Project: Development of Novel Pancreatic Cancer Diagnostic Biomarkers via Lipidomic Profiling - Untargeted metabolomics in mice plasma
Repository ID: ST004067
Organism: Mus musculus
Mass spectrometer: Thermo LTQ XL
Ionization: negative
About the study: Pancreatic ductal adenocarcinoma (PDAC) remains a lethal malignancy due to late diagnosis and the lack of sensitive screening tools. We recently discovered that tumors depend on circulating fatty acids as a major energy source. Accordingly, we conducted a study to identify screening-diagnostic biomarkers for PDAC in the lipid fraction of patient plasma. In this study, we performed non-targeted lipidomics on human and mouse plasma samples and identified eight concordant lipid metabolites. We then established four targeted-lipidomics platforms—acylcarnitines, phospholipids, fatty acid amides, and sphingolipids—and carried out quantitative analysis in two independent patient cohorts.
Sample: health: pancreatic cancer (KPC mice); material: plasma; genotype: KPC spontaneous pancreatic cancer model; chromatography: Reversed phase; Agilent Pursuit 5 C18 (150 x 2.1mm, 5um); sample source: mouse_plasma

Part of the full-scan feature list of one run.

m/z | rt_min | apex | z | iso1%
254.9 | 0.53 | 2.8e4 | - | -
254.9 | 1.02 | 2.8e4 | - | -
154.9 | 1.04 | 1.2e5 | - | -
160.8 | 1.05 | 8.2e5 | - | -
162.8 | 1.05 | 8.0e5 | - | -
215.0 | 1.08 | 1.5e6 | - | -
268.8 | 1.08 | 6.7e5 | - | -
217.0 | 1.08 | 4.7e5 | - | -
266.8 | 1.08 | 4.1e5 | - | -
270.8 | 1.08 | 4.0e5 | - | -
150.9 | 1.08 | 3.6e5 | - | -
152.9 | 1.08 | 3.6e5 | - | -
210.8 | 1.08 | 2.7e5 | - | -
94.9 | 1.09 | 5.4e5 | - | -
92.9 | 1.09 | 2.9e5 | - | -
208.8 | 1.09 | 1.9e5 | - | -
124.0 | 1.09 | 1.7e5 | - | -
278.8 | 1.11 | 2.9e5 | - | -
276.8 | 1.11 | 2.2e5 | - | -
218.9 | 1.11 | 2.0e5 | - | -
288.9 | 1.13 | 2.3e5 | - | -
220.9 | 1.13 | 1.9e5 | - | -
249.1 | 1.13 | 2.5e6 | - | -
286.9 | 1.13 | 2.6e5 | - | -
296.9 | 1.16 | 3.3e5 | - | -
228.9 | 1.16 | 3.0e5 | - | -
230.9 | 1.16 | 2.1e5 | - | -
298.9 | 1.16 | 1.9e5 | - | -
179.1 | 1.20 | 3.4e5 | - | -
238.9 | 1.21 | 5.2e5 | - | -
317.0 | 1.21 | 2.4e5 | - | -
170.9 | 1.21 | 2.3e5 | - | -
240.9 | 1.21 | 1.8e5 | - | -
113.0 | 1.21 | 1.5e6 | - | -
103.0 | 1.21 | 9.6e5 | - | -
182.0 | 1.21 | 4.4e5 | - | -
306.9 | 1.21 | 3.7e5 | - | -
105.0 | 1.21 | 3.3e5 | - | -
181.0 | 1.21 | 3.2e5 | - | -
205.1 | 1.21 | 1.8e5 | - | -
115.1 | 1.23 | 1.7e5 | - | -
157.0 | 1.27 | 8.5e5 | - | -
147.0 | 1.29 | 5.5e5 | - | -
201.0 | 1.29 | 1.9e5 | - | -
149.0 | 1.29 | 1.8e5 | - | -
286.9 | 1.31 | 2.4e5 | - | -
288.9 | 1.31 | 2.3e5 | - | -
278.8 | 1.32 | 2.6e5 | - | -
92.9 | 1.32 | 2.4e5 | - | -
317.0 | 1.33 | 2.7e5 | - | -
249.1 | 1.35 | 6.5e6 | 1 | 13
114.1 | 1.35 | 5.0e6 | 1 | 5
205.1 | 1.35 | 3.1e5 | - | -
172.0 | 1.37 | 5.8e5 | - | -
223.1 | 1.37 | 4.3e5 | - | -
189.1 | 1.37 | 3.7e5 | - | -
268.8 | 1.37 | 3.6e5 | - | -
266.8 | 1.37 | 2.4e5 | - | -
150.9 | 1.37 | 2.4e5 | - | -
152.9 | 1.37 | 2.3e5 | - | -
270.8 | 1.37 | 2.3e5 | - | -
514.3 | 1.42 | 3.4e5 | - | -
283.1 | 1.43 | 4.5e5 | - | -
148.0 | 1.45 | 2.6e5 | - | -
251.1 | 1.48 | 1.3e6 | - | -
217.1 | 1.48 | 9.1e5 | - | -
173.1 | 1.48 | 5.6e5 | - | -
116.1 | 1.48 | 4.8e5 | - | -
338.1 | 1.48 | 3.6e5 | - | -
265.1 | 1.58 | 3.4e6 | 1 | 11
231.1 | 1.58 | 1.5e6 | 1 | 14
187.1 | 1.58 | 8.8e5 | - | -
323.1 | 1.58 | 2.6e5 | - | -
299.1 | 1.59 | 1.6e6 | 1 | 17
130.1 | 1.59 | 1.2e6 | - | -
164.1 | 1.59 | 1.1e6 | - | -
188.0 | 1.59 | 3.1e5 | - | -
117.0 | 1.59 | 2.4e5 | - | -
222.0 | 1.59 | 2.1e5 | - | -
221.1 | 1.61 | 4.8e5 | - | -
152.9 | 1.68 | 1.5e5 | - | -
410.2 | 1.77 | 2.0e6 | 1 | 23
160.8 | 1.77 | 1.3e6 | - | -
162.8 | 1.77 | 1.2e6 | - | -
420.2 | 1.77 | 1.1e6 | 1 | 26
412.2 | 1.77 | 6.4e5 | 1 | 22
164.8 | 1.77 | 4.2e5 | - | -
154.9 | 1.77 | 1.7e5 | - | -
150.9 | 1.77 | 1.6e5 | - | -
374.2 | 1.78 | 7.7e5 | 1 | 23
268.8 | 1.78 | 1.1e5 | - | -
156.9 | 1.78 | 1.1e5 | - | -
297.2 | 1.82 | 1.2e5 | - | -
92.9 | 1.82 | 9.0e4 | - | -
197.8 | 1.89 | 8.3e4 | - | -
210.8 | 1.91 | 5.7e4 | - | -
158.9 | 1.96 | 1.1e5 | - | -
293.2 | 2.07 | 7.7e5 | 1 | 19
191.1 | 2.07 | 1.5e5 | - | -
236.1 | 2.07 | 1.2e5 | - | -
221.2 | 2.07 | 9.8e4 | - | -
158.9 | 2.14 | 9.8e4 | - | -
233.9 | 2.15 | 2.2e5 | - | -
235.9 | 2.15 | 1.4e5 | - | -
215.0 | 2.15 | 6.0e4 | - | -
390.2 | 2.19 | 5.2e5 | 1 | 22
426.2 | 2.19 | 1.3e5 | - | -
235.2 | 2.22 | 1.3e5 | - | -
164.9 | 2.31 | 1.4e5 | - | -
169.0 | 2.31 | 1.2e5 | - | -
221.8 | 2.46 | 2.0e5 | - | -
219.8 | 2.47 | 3.1e5 | - | -
265.1 | 2.54 | 9.5e4 | - | -
208.1 | 2.54 | 4.7e4 | - | -
297.2 | 2.60 | 2.2e5 | - | -
103.0 | 2.60 | 1.3e5 | - | -
313.2 | 2.60 | 1.2e5 | - | -
205.0 | 2.63 | 3.9e4 | - | -
105.0 | 2.64 | 4.8e4 | - | -
233.1 | 2.66 | 2.0e5 | - | -
238.9 | 2.69 | 3.4e4 | - | -
239.2 | 2.81 | 2.3e5 | - | -
406.2 | 2.82 | 1.4e5 | - | -
369.1 | 2.84 | 3.9e4 | - | -
311.2 | 2.86 | 7.8e5 | 1 | 17
379.2 | 2.86 | 5.1e4 | - | -
295.2 | 2.95 | 4.1e4 | - | -
249.0 | 2.96 | 3.6e4 | - | -
377.2 | 3.05 | 3.7e5 | - | -
242.2 | 3.05 | 3.7e5 | - | -
198.1 | 3.05 | 2.8e5 | - | -
214.2 | 3.11 | 3.5e5 | - | -
240.2 | 3.11 | 3.1e5 | - | -
293.2 | 3.11 | 1.7e5 | - | -
391.3 | 3.12 | 8.3e6 | 1 | 26
427.3 | 3.12 | 7.8e5 | 1 | 25
449.3 | 3.12 | 3.7e5 | - | -
451.2 | 3.12 | 1.0e5 | - | -
325.2 | 3.13 | 1.3e6 | 1 | 18
459.3 | 3.13 | 3.3e5 | - | -
295.2 | 3.20 | 3.5e5 | 1 | 19
241.2 | 3.21 | 1.7e5 | - | -
103.0 | 3.21 | 1.1e5 | - | -
250.1 | 3.22 | 4.5e5 | 1 | 15
175.0 | 3.22 | 1.7e5 | - | -
164.9 | 3.22 | 6.4e4 | - | -
249.0 | 3.22 | 4.9e4 | - | -
362.2 | 3.28 | 5.0e4 | - | -
407.2 | 3.30 | 1.0e5 | - | -
311.2 | 3.30 | 6.5e4 | - | -
339.2 | 3.31 | 1.4e6 | 1 | 21
391.2 | 3.35 | 2.4e5 | - | -
256.2 | 3.35 | 2.1e5 | - | -
212.2 | 3.35 | 1.3e5 | - | -
313.1 | 3.35 | 9.1e4 | - | -
277.2 | 3.36 | 1.6e5 | - | -
297.2 | 3.37 | 3.6e5 | - | -
267.2 | 3.37 | 1.0e5 | - | -
417.2 | 3.39 | 9.0e4 | - | -
433.2 | 3.40 | 1.5e5 | - | -
659.3 | 3.40 | 1.4e5 | - | -
321.2 | 3.41 | 1.1e6 | 1 | 18
211.0 | 3.41 | 7.2e4 | - | -
635.3 | 3.42 | 1.5e5 | - | -
611.3 | 3.44 | 4.1e5 | 1 | 31
476.3 | 3.45 | 9.4e4 | - | -
489.3 | 3.45 | 7.4e4 | - | -
485.3 | 3.48 | 2.0e5 | 1 | 29
113.0 | 3.49 | 2.6e5 | - | -
243.2 | 3.51 | 6.0e4 | - | -
512.3 | 3.54 | 2.3e5 | 1 | 23
473.3 | 3.56 | 5.1e5 | 1 | 29
358.2 | 3.57 | 7.0e4 | - | -
249.0 | 3.57 | 5.9e4 | - | -
587.3 | 3.58 | 5.2e5 | 1 | 44
452.3 | 3.58 | 1.8e5 | - | -
562.3 | 3.58 | 1.1e5 | - | -
347.2 | 3.62 | 2.0e5 | - | -
278.1 | 3.62 | 1.6e5 | - | -
405.2 | 3.63 | 1.1e5 | - | -
270.2 | 3.63 | 1.1e5 | - | -
349.2 | 3.63 | 1.0e5 | - | -
390.3 | 3.63 | 7.7e4 | - | -
613.3 | 3.64 | 1.3e5 | - | -
538.3 | 3.68 | 1.6e5 | - | -
613.3 | 3.70 | 1.0e5 | - | -
589.3 | 3.71 | 9.9e4 | - | -
327.2 | 3.72 | 1.1e5 | - | -
257.2 | 3.72 | 7.7e4 | - | -
250.1 | 3.72 | 7.2e4 | - | -
504.3 | 3.74 | 1.4e5 | - | -
303.2 | 3.74 | 1.1e5 | - | -
566.3 | 3.74 | 9.4e4 | - | -
554.3 | 3.75 | 1.2e5 | - | -
476.3 | 3.76 | 8.0e5 | 1 | 23
279.2 | 3.76 | 3.3e5 | - | -
249.1 | 3.77 | 1.3e5 | - | -
270.2 | 3.78 | 1.1e5 | - | -
405.2 | 3.78 | 9.3e4 | - | -
215.0 | 3.78 | 8.3e4 | - | -
